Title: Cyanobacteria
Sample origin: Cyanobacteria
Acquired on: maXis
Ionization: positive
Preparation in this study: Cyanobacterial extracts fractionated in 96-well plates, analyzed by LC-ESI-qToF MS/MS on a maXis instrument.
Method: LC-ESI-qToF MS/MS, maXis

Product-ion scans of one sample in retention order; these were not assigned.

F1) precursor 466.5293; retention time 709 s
227.008 100
452.133 69
464.400 61
463.441 59
420.381 56
159.009 53
193.248 53
293.254 53
145.154 49
401.128 48

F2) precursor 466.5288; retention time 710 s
227.069 100
247.021 43
363.110 40
251.017 33
300.217 33
218.002 32
215.175 31
314.299 30
354.049 30
179.159 28

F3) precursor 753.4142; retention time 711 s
685.780 100
686.790 46
709.746 40
711.740 35
710.745 19
159.046 17
712.746 17
687.795 13
94.115 10
596.726 7

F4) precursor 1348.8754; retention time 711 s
685.783 100
686.789 56
431.119 15
687.792 13
227.063 12
1338.428 9
635.206 8
663.764 8
687.890 8
1260.138 8

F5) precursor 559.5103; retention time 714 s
480.430 100
328.845 97
158.971 94
439.255 88
556.539 82
140.954 74
316.299 71
483.246 71
377.187 69
448.319 69

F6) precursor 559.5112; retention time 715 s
559.519 100
515.734 10
113.062 8
516.512 8
226.959 7
354.941 7
228.960 7
556.592 7
557.453 7
163.938 7

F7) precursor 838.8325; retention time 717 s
226.951 100
566.894 34
702.865 32
158.964 19
294.936 15
362.927 14
567.904 14
634.873 11
430.914 11
227.955 10

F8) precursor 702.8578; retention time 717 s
430.913 100
226.952 96
158.964 27
498.907 27
362.930 25
698.989 21
566.885 20
551.315 16
634.890 15
699.441 14

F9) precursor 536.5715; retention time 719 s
159.003 100
533.702 51
533.466 47
534.565 43
534.688 41
299.054 40
505.421 39
256.058 37
533.982 37
183.126 36

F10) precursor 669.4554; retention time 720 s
227.006 100
363.011 44
431.017 28
311.363 18
295.015 18
667.579 15
499.015 13
667.858 12
487.913 11
535.565 11

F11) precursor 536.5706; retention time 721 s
536.576 100
284.294 12
254.284 10
534.570 9
471.276 9
508.514 9
285.318 8
299.338 8
435.360 8
226.955 7

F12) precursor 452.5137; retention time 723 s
452.518 100
385.177 15
226.955 8
450.377 8
261.024 7
294.941 7
338.371 7
405.193 7
410.115 7
174.013 7

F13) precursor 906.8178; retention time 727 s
226.952 100
634.876 32
362.927 21
498.901 19
702.860 18
158.967 13
200.957 11
770.837 9
226.985 9
294.948 9

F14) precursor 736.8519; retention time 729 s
430.917 100
226.952 97
362.927 61
566.894 35
498.907 32
734.552 18
431.913 17
158.961 16
495.565 16
733.506 15

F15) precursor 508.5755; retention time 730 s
506.654 100
227.000 78
371.227 67
170.991 60
461.551 56
505.415 56
505.617 56
294.996 55
189.198 54
277.242 50

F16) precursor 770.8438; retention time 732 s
498.992 100
226.993 93
430.991 62
566.988 50
634.986 36
362.993 30
158.993 30
702.988 18
431.992 13
568.998 13

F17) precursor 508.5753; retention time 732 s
306.956 100
448.997 95
439.199 85
135.077 80
443.854 80
383.909 78
469.404 69
135.029 68
271.020 68
371.842 64

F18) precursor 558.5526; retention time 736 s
558.556 100
226.950 17
216.926 12
555.339 12
556.361 11
158.966 10
352.891 10
255.261 9
420.883 9
555.878 9

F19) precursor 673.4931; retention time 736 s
673.497 100
226.952 17
669.482 16
158.960 14
200.951 14
548.352 12
669.973 12
669.444 11
670.443 10
377.143 9

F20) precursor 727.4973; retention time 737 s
685.432 100
686.438 50
687.438 18
226.953 8
227.957 6
158.961 6
320.869 6
698.499 6
216.942 5
660.796 5

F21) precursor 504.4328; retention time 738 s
504.437 100
502.496 13
371.159 9
320.864 8
439.146 7
437.203 6
501.338 5
55.923 5
324.111 5
226.953 5

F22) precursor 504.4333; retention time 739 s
504.437 100
501.339 9
502.504 8
371.154 7
226.945 7
135.051 5
502.347 4
305.166 4
447.896 4
355.288 4

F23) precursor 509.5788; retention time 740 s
509.582 100
226.950 24
464.503 24
331.751 18
467.493 17
506.444 16
371.157 14
209.181 14
507.399 13
257.265 13

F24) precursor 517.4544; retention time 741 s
517.458 100
515.353 22
226.950 21
514.528 9
243.942 9
447.903 7
475.412 7
158.966 6
242.922 6
515.433 5

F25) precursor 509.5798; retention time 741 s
509.581 100
507.561 22
506.558 20
507.260 16
254.290 14
226.950 14
302.980 14
210.891 11
229.236 11
507.447 11

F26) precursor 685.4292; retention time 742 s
685.436 100
226.951 10
430.211 10
430.909 5
431.215 4
683.450 3
118.128 3
432.207 3
394.231 3
180.090 3

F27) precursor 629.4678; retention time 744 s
629.476 100
362.924 21
503.322 13
488.867 13
147.005 12
396.912 11
288.117 11
582.894 11
158.969 11
216.924 11

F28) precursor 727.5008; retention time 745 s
685.438 100
686.439 38
687.461 22
727.510 22
226.956 19
688.460 12
686.149 9
498.902 9
723.493 8
725.577 8

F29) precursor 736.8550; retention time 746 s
226.952 100
362.932 34
430.917 32
566.896 30
158.966 24
494.561 11
639.489 11
328.917 11
146.116 10
264.774 10

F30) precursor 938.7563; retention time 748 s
226.951 100
430.913 45
362.928 40
294.939 31
158.962 21
634.875 20
935.549 17
566.893 17
498.903 15
336.928 13

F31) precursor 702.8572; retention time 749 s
430.913 100
226.952 81
362.928 28
498.901 20
158.964 19
566.891 18
634.896 11
159.966 10
90.975 9
227.955 9

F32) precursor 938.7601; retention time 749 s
226.953 100
430.915 29
634.892 25
362.927 23
566.891 21
158.966 20
294.943 14
495.572 14
544.700 14
770.846 14

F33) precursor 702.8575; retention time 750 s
430.913 100
226.952 98
158.964 35
362.925 34
498.903 26
566.891 15
699.495 13
431.914 12
567.892 10
90.977 9

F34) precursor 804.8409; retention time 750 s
226.949 100
430.910 63
146.116 47
362.924 39
566.890 30
498.904 28
634.873 23
294.940 20
158.967 19
770.859 18

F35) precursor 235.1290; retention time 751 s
235.128 100
135.052 14
207.875 9
106.955 8
222.892 8
232.090 8
122.060 7
233.115 6
162.959 6
163.134 6
